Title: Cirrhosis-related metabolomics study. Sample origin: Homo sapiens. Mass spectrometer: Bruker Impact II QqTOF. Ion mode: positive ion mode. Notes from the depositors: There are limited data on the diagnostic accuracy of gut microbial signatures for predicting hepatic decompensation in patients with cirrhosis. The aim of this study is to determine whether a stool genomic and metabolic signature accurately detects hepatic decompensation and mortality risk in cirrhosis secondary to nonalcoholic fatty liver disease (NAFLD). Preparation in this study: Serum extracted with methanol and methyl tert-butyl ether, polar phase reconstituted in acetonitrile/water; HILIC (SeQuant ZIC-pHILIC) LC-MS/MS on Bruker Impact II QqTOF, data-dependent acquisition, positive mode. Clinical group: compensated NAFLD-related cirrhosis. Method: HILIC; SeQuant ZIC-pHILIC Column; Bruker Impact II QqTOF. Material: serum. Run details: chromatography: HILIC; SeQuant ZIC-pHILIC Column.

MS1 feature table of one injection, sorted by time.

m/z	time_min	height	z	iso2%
163.077	33.91	4.4e2	-	-
227.164	33.92	6.4e2	-	-
298.281	33.92	4.4e2	-	-
227.200	33.93	1.0e3	-	-
109.102	33.93	5.9e2	-	-
152.083	33.96	8.9e2	-	-
391.284	33.96	6.1e2	-	-
167.107	33.96	4.4e2	-	-
723.947	33.96	4.3e2	-	-
153.093	33.97	5.3e2	-	-
128.082	33.99	9.2e2	-	-
213.149	33.99	7.6e2	-	-
124.040	33.99	5.4e2	-	-
682.484	33.99	4.8e2	-	-
213.185	34.04	6.2e2	-	-
342.302	34.04	5.8e2	-	-
388.254	34.04	4.0e2	-	-
347.196	34.04	7.1e2	-	-
89.071	34.04	6.4e2	-	-
300.251	34.04	5.9e2	-	-
426.214	34.05	4.7e2	-	-
199.133	34.08	7.7e2	-	-
348.315	34.08	5.8e2	-	-
339.343	34.08	7.7e2	-	-
298.280	34.08	5.9e2	-	-
133.105	34.08	5.1e2	-	-
251.990	34.11	6.5e2	-	-
493.151	34.11	5.7e2	-	-
128.027	34.11	4.9e2	-	-
227.169	34.12	6.2e2	-	-
339.329	34.15	4.7e2	-	-
339.290	34.15	4.6e2	-	-
199.097	34.16	7.9e2	-	-
143.083	34.16	4.5e2	-	-
296.120	34.16	4.3e2	-	-
127.076	34.18	5.0e2	-	-
155.108	34.19	7.6e2	-	-
110.061	34.20	5.0e2	-	-
378.091	34.22	5.3e2	-	-
185.154	34.22	5.2e2	-	-
115.087	34.22	7.8e2	-	-
108.044	34.22	5.2e2	-	-
339.348	34.26	6.2e2	-	-
227.167	34.27	4.3e2	-	-
244.191	34.28	7.7e2	-	-
227.200	34.28	7.1e2	-	-
251.990	34.29	5.6e2	-	-
315.231	34.30	9.8e2	-	-
325.273	34.30	5.8e2	-	-
163.076	34.30	4.4e2	-	-
561.314	34.33	4.2e2	-	-
241.179	34.36	7.1e2	-	-
199.133	34.36	7.1e2	-	-
181.073	34.36	6.8e2	-	-
293.139	34.36	5.7e2	-	-
348.311	34.36	4.5e2	-	-
123.082	34.37	7.5e2	-	-
132.122	34.37	6.0e2	-	-
167.107	34.40	6.0e2	-	-
216.123	34.40	5.0e2	-	-
225.187	34.40	4.6e2	-	-
251.185	34.40	7.8e2	-	-
433.244	34.40	7.8e2	-	-
101.060	34.40	5.8e2	-	-
426.211	34.40	5.4e2	-	-
109.101	34.44	5.9e2	-	-
132.066	34.44	5.7e2	-	-
239.149	34.45	6.9e2	-	-
141.115	34.46	7.7e2	-	-
269.210	34.46	6.4e2	-	-
110.061	34.47	7.2e2	-	-
168.071	34.47	6.5e2	-	-
89.071	34.47	5.9e2	-	-
227.176	34.47	5.6e2	-	-
185.118	34.47	4.9e2	-	-
200.166	34.47	4.2e2	-	-
241.216	34.51	5.9e2	-	-
128.027	34.51	5.9e2	-	-
345.205	34.52	7.5e2	-	-
213.150	34.58	5.4e2	-	-
433.243	34.59	9.9e2	-	-
127.076	34.59	5.6e2	-	-
117.092	34.59	4.5e2	-	-
281.248	34.63	5.2e2	-	-
113.072	34.63	4.6e2	-	-
153.067	34.63	6.8e2	-	-
171.103	34.63	6.0e2	-	-
73.065	34.63	4.5e2	-	-
378.088	34.63	4.3e2	-	-
682.489	34.67	5.4e2	-	-
561.311	34.67	5.0e2	-	-
101.059	34.67	5.0e2	-	-
347.196	34.68	1.0e3	-	-
229.198	34.68	5.9e2	-	-
286.238	34.68	5.7e2	-	-
244.190	34.69	7.0e2	-	-
199.133	34.69	4.6e2	-	-
226.075	34.69	4.6e2	-	-
696.926	34.73	4.1e2	-	-
185.154	34.73	6.3e2	-	-
723.938	34.73	5.1e2	-	-
332.288	34.73	4.0e2	-	-
211.170	34.76	6.0e2	-	-
199.170	34.77	5.6e2	-	-
281.247	34.77	5.2e2	-	-
143.083	34.79	6.6e2	-	-
528.270	34.79	4.8e2	-	-
109.101	34.85	4.9e2	-	-
426.209	34.85	4.3e2	-	-
137.072	34.89	6.0e2	-	-
124.040	34.92	6.0e2	-	-
348.310	34.92	4.3e2	-	-
